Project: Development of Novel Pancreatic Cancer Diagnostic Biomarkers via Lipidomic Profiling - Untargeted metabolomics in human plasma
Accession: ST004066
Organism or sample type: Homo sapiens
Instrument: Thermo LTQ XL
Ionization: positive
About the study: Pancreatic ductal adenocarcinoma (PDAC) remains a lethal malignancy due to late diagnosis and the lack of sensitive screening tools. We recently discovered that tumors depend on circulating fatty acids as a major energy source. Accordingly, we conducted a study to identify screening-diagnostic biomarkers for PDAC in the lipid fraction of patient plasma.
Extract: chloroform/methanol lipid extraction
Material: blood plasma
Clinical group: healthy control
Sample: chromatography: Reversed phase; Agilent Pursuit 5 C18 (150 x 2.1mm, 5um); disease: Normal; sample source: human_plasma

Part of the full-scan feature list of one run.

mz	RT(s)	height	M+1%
62.067	8	4.2e5	-
171.098	16	3.3e5	-
115.036	28	3.7e5	-
62.068	29	4.2e5	-
191.022	29	3.4e5	-
171.098	31	3.6e5	-
304.247	33	3.6e5	-
195.035	33	3.7e5	-
115.036	37	3.6e5	-
115.036	44	3.6e5	-
171.098	47	4.1e5	-
191.022	55	3.4e5	-
62.068	60	4.2e5	-
195.035	60	4.9e5	-
138.906	66	1.2e6	-
96.921	66	1.0e6	-
80.947	67	1.7e6	-
162.112	67	1.8e6	-
217.104	68	1.1e6	-
203.052	69	5.1e6	-
116.070	69	1.3e6	-
118.086	71	2.9e6	-
114.066	71	1.3e6	-
136.047	71	1.1e6	-
83.046	72	8.1e6	-
140.067	72	1.3e6	-
219.025	72	2.5e6	-
115.036	73	1.5e6	-
158.963	73	3.5e6	-
226.950	73	3.1e6	-
281.171	73	2.2e6	-
90.976	74	4.0e6	-
242.924	74	2.0e6	-
106.950	74	1.6e6	-
174.937	74	1.2e6	-
152.021	74	9.9e5	-
157.083	74	1.7e6	-
135.002	74	1.1e6	-
132.101	80	5.9e6	-
166.085	80	2.2e6	-
205.096	80	6.5e5	-
245.134	82	1.8e6	-
414.213	83	1.1e6	-
169.119	84	1.0e6	-
205.074	88	2.2e6	-
145.016	88	1.7e6	-
229.140	90	4.5e6	-
224.184	90	2.1e6	-
207.158	90	4.7e6	-
359.202	92	2.3e6	-
391.228	92	1.8e6	-
281.171	97	6.9e5	-
405.243	99	1.5e6	-
373.217	99	1.2e6	-
61.064	102	1.0e7	-
398.239	102	8.2e6	20
376.257	104	3.2e7	24
393.284	104	2.4e7	22
421.315	108	9.5e5	-
121.121	109	3.8e7	-
419.259	110	8.9e5	-
314.231	115	5.8e5	-
122.125	118	2.8e6	-
286.142	118	4.1e5	-
317.171	121	7.1e5	-
62.067	123	3.9e5	-
195.035	123	3.8e5	-
149.116	125	5.3e5	-
432.236	126	1.3e6	-
437.191	127	4.1e5	-
415.209	127	5.2e5	-
316.247	131	8.0e5	-
392.252	131	7.8e5	-
409.279	131	6.3e5	-
199.168	135	5.7e5	-
121.121	138	3.3e7	-
135.101	138	1.2e6	-
62.068	138	4.3e5	-
189.096	140	3.3e5	-
157.083	141	6.6e5	-
244.226	143	6.2e5	-
249.181	144	5.9e5	-
191.178	146	4.0e5	-
195.035	149	4.9e5	-
342.262	150	4.0e5	-
219.194	154	3.5e5	-
195.035	165	3.5e5	-
274.272	166	8.5e5	-
313.142	174	1.4e6	-
276.216	174	1.1e6	-
281.171	174	4.0e6	-
259.189	174	1.2e7	15
185.116	174	9.2e5	-
288.288	176	3.6e6	-
279.158	177	6.3e6	16
301.140	177	2.7e6	-
205.085	177	1.8e6	-
149.022	177	8.7e5	-
145.016	182	5.2e5	-
83.046	182	5.1e5	-
121.121	182	3.7e7	-
103.111	182	1.8e7	7
205.074	182	6.4e5	-
200.200	185	7.9e5	-
393.309	185	3.2e7	24
415.291	185	2.2e6	23
79.075	186	3.8e6	-
279.158	189	4.3e5	-
185.116	189	3.9e5	-
288.288	193	2.8e6	-
149.116	193	4.1e5	-
273.205	196	6.9e5	-
290.283	198	3.4e6	20
199.168	198	2.2e6	-
287.220	198	2.0e6	-
304.247	198	1.5e6	-
309.202	198	1.4e6	-
358.293	199	6.9e5	-
247.225	201	9.2e5	-
264.252	201	5.8e5	-
157.083	201	5.1e5	-
269.207	201	5.3e5	-
329.257	204	1.2e6	-
370.293	204	4.6e5	-
279.158	204	3.8e5	-
121.121	209	3.1e7	-
468.306	209	1.7e6	-
490.288	209	4.2e5	-
542.321	210	7.8e5	-
285.241	212	5.3e5	-
287.220	213	9.6e5	-
304.247	213	5.3e5	-
214.215	213	4.4e5	-
309.202	213	3.9e5	-
205.074	214	2.7e5	-
195.035	215	4.3e5	-
316.319	216	8.5e5	-
62.067	216	3.6e5	-
494.321	218	2.1e6	24
516.304	218	5.6e5	-
299.256	219	9.3e5	-
321.238	219	4.0e5	-
228.231	222	1.8e6	-
568.337	224	8.8e5	-
544.337	226	1.1e6	-
482.322	226	5.4e5	-
520.337	227	8.3e6	25
200.200	228	1.7e6	-
542.319	228	9.7e5	-
301.236	229	5.5e5	-
344.257	234	5.3e5	-
315.251	235	8.1e5	-
275.257	235	4.9e5	-
255.242	235	4.3e5	-
522.353	237	4.4e5	-
280.262	240	4.2e5	-
496.337	240	3.4e7	25
518.319	240	1.9e6	26
115.222	240	3.4e5	-
62.067	240	3.3e5	-
315.252	243	4.7e5	-
313.272	244	4.2e5	-
316.319	244	2.0e6	-
242.246	244	1.3e6	-
522.353	245	9.8e6	29
544.335	246	9.3e5	-
372.309	248	1.3e6	-
281.171	248	5.8e5	-
348.309	250	7.6e5	-
480.343	251	1.6e6	-
365.301	251	9.7e5	-
256.262	252	1.3e7	18
278.244	252	1.3e6	-
325.309	254	2.9e6	22
343.319	254	1.7e6	-
214.252	254	9.3e5	-
104.114	254	6.1e5	-
510.353	254	1.6e6	-
135.101	254	5.9e5	-
482.358	256	2.3e6	-
304.260	256	1.4e6	-
282.278	257	1.4e7	19
269.225	257	1.2e6	-
228.231	259	2.8e7	16
353.265	259	1.5e6	-
346.273	259	5.1e6	-
351.228	259	1.5e6	-
331.283	259	1.0e6	-
270.278	259	9.4e5	-
508.374	260	1.3e6	-
283.273	263	8.8e6	18
281.171	263	5.6e5	-
337.281	263	1.4e6	-
374.324	263	8.0e5	-
546.350	265	4.8e6	27
104.114	265	6.9e5	-
270.278	265	6.8e5	-
524.368	266	1.4e7	28
228.194	266	4.6e5	-
199.168	266	4.2e5	-
230.247	269	1.1e6	-
281.171	270	3.8e5	-
195.035	270	3.8e5	-
342.299	270	6.0e5	-
300.288	271	5.6e5	-
242.246	271	6.7e6	16
228.195	272	6.0e5	-
292.259	272	6.6e5	-
270.278	273	1.1e7	19
334.308	275	6.1e5	-
318.314	275	8.1e5	-
297.289	276	6.0e5	-
316.319	278	2.0e6	-
284.293	278	1.0e7	18
306.275	278	9.0e6	19
381.296	278	1.5e6	-
413.264	279	7.0e6	27
391.282	280	2.5e7	26
149.022	280	1.5e6	-
279.158	281	1.1e6	-
310.309	282	1.0e7	21
332.291	282	2.5e6	-
473.315	282	1.7e6	-
381.295	282	1.0e6	-
371.314	283	3.6e6	-
376.341	283	9.8e5	-
312.325	284	2.9e6	21
256.262	287	2.8e7	18
284.293	287	4.8e5	-
336.325	289	1.3e6	21
311.304	290	4.4e6	19
282.278	290	2.6e5	-
199.168	291	2.4e5	-
325.309	294	4.7e5	-
230.247	295	4.9e5	-
185.116	295	2.1e5	-
149.116	296	2.2e5	-
371.313	296	2.8e5	-
324.325	297	6.4e5	-
326.340	298	2.3e5	-
209.051	299	2.6e5	-
270.278	300	6.2e6	20
298.309	301	1.1e7	20
320.291	301	2.0e6	19
195.035	301	4.0e5	-
312.325	303	8.9e5	-
282.278	304	6.3e5	-
281.171	304	4.8e5	-
135.101	304	5.6e5	-
419.314	304	4.2e5	-
260.192	304	3.4e5	-
360.322	307	8.4e6	23
675.673	308	8.8e5	-
338.340	309	2.4e7	24
435.357	309	1.8e7	28
98.983	309	1.0e6	-
457.339	310	2.4e6	-
323.233	310	1.5e6	-
340.355	314	5.5e6	23
362.337	314	1.3e6	-
379.317	315	6.0e5	-
195.035	315	4.1e5	-
284.293	316	4.2e7	20
391.282	316	3.3e5	-
368.387	317	5.6e5	-
298.309	320	2.2e6	16
354.371	320	3.2e5	-
281.171	320	5.0e5	-
104.114	320	3.6e5	-
338.340	321	2.6e5	-
230.246	322	2.6e5	-
185.116	325	2.0e5	-
424.340	326	8.3e5	28
260.192	326	3.6e5	-
199.168	326	2.1e5	-
135.101	327	5.5e5	-
157.083	327	2.5e5	-
352.355	329	2.6e5	-
308.293	331	6.7e5	-
370.330	331	7.4e5	-
298.309	332	9.0e5	-
312.325	334	6.8e5	-
429.370	335	8.0e5	-
372.291	335	2.4e5	-
396.418	337	1.3e6	25
340.355	338	1.2e6	-
531.405	338	3.1e5	-
366.371	339	9.1e5	-
209.051	339	4.1e5	-
326.340	339	4.0e5	-
466.532	340	6.9e5	34
675.540	343	1.5e6	39
185.116	344	1.6e5	-
322.309	346	2.2e5	-
312.325	349	6.8e5	-
701.556	349	1.1e6	43
396.418	350	6.7e5	29
410.433	355	2.1e5	-
391.282	355	1.8e5	-
83.046	356	1.7e5	-
185.104	356	1.5e5	-
442.351	357	4.8e5	-
149.116	359	2.6e5	-
199.168	359	1.8e5	-
730.536	359	1.6e5	-
689.555	361	5.7e5	46
756.550	362	1.5e5	-
780.550	367	5.9e5	48
424.449	371	5.6e5	29
782.566	373	1.9e5	-
756.551	373	1.3e5	-
663.450	375	1.3e6	44
680.476	375	2.9e5	-
703.571	376	2.6e6	41
185.116	379	7.1e4	-
806.565	382	4.8e5	49
732.550	385	1.7e5	-
729.587	385	8.4e4	-
782.567	389	6.2e5	45
758.566	395	1.2e6	45
760.572	396	1.4e5	-
209.051	402	2.4e5	-
400.340	403	8.6e4	-
195.035	403	2.1e5	-
149.116	403	1.4e5	-
199.168	403	1.0e5	-
185.092	405	1.5e5	-
809.584	405	1.3e5	-
83.046	405	1.2e5	-
379.352	409	1.3e6	21
808.582	411	3.7e5	-
400.340	411	3.3e5	-
784.581	412	1.3e6	51
792.586	412	3.2e5	-
810.596	413	3.1e5	-
369.349	415	1.2e6	-
452.480	415	1.0e6	32
61.064	415	3.3e6	-
742.570	415	1.6e6	44
768.587	417	9.5e5	44
772.581	417	4.3e5	-
242.283	418	6.9e5	-
259.189	418	1.4e6	-
281.171	418	3.4e5	-
731.603	421	3.1e5	45
734.566	422	1.5e5	-
834.597	423	1.5e5	-
760.582	428	9.6e5	47
810.597	433	2.8e5	56
426.355	436	1.3e5	-
786.597	442	7.9e5	47
426.356	450	2.3e5	-
258.278	452	2.6e6	17
171.098	453	1.5e5	-
812.613	460	2.6e5	-
480.512	462	1.5e6	34
185.092	465	2.3e5	-
143.045	465	1.6e5	-
276.215	468	1.5e5	-
281.171	468	6.4e5	-
171.098	468	1.7e5	-
391.282	470	1.9e5	-
759.634	476	3.8e5	46
494.527	476	1.2e5	-
788.613	482	3.6e5	50
199.168	483	1.1e5	-
785.650	485	1.7e5	-
421.399	485	1.6e5	-
185.092	486	3.1e5	-
143.045	486	2.1e5	-
812.669	489	1.6e5	-
494.528	491	1.3e5	-
811.666	492	3.2e5	-
259.281	499	2.4e5	-
259.264	501	2.0e5	-
199.168	503	1.4e5	-
259.281	505	1.9e5	-
143.045	508	1.8e5	-
773.650	512	2.0e5	-
391.282	512	2.7e5	-
279.158	512	1.7e5	-
149.116	513	1.9e5	-
647.455	515	7.3e5	44
276.215	517	1.8e5	-
799.666	519	2.0e5	-
369.350	521	2.2e5	-
508.542	523	1.5e6	35
398.360	525	2.1e5	-
466.495	529	3.3e5	-
369.350	529	2.1e5	-
104.114	530	1.8e5	-
171.098	532	1.7e5	-
272.293	536	4.0e5	-
872.766	537	2.4e5	-
276.215	537	1.9e5	-
814.684	542	2.3e5	-
788.668	542	1.7e5	-
813.681	543	4.4e5	-
787.665	543	3.5e5	-
157.061	555	1.8e5	-
